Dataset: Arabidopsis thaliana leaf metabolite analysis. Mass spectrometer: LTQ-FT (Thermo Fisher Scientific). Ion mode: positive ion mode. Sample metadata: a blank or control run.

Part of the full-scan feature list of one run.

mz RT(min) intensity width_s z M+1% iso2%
1010.554 40.55 1.7e4 13 - - -
377.041 40.65 2.1e4 22 - - -
810.441 40.73 1.2e4 8 - - -
1101.644 40.78 1.1e4 8 - - -
376.031 40.78 5.9e3 6 - - -
1105.667 40.79 1.2e4 8 - - -
609.264 40.79 9.7e3 17 - - -
810.889 40.84 1.0e4 10 - - -
309.992 40.91 9.8e3 11 - - -
953.422 40.99 1.8e4 6 - - -
1120.731 41.00 1.9e4 6 - - -
1125.630 41.06 1.4e4 21 - - -
308.003 41.06 1.4e4 28 - - -
992.543 41.08 1.3e4 13 - - -
1120.729 41.13 1.8e4 14 - - -
310.000 41.16 1.7e4 7 - - -
1105.668 41.16 1.1e4 13 - - -
1101.645 41.16 9.5e3 9 - - -
810.387 41.19 1.0e4 11 - - -
611.287 41.23 1.4e4 22 - - -
378.039 41.25 1.1e4 8 - - -
953.436 41.26 1.9e4 4 - - -
309.004 41.29 1.5e4 33 - - -
376.042 41.35 1.5e4 36 - - -
609.264 41.35 1.2e4 20 - - -
810.387 41.49 1.2e4 8 - - -
376.032 41.49 1.1e4 10 - - -
342.102 41.50 2.1e4 6 - - -
1120.730 41.58 2.1e4 14 - - -
1101.644 41.58 1.6e4 9 - - -
1125.629 41.60 1.4e4 20 - - -
293.109 41.63 1.7e4 6 - - -
307.997 41.76 1.3e4 9 - - -
378.039 41.85 1.2e4 12 - - -
1125.628 41.87 1.9e4 5 - - -
540.947 41.87 1.7e4 14 - - -
1140.656 41.87 1.7e4 5 - - -
953.436 41.88 1.6e4 11 - - -
810.387 41.93 1.5e4 29 - - -
1101.644 41.95 1.1e4 6 - - -
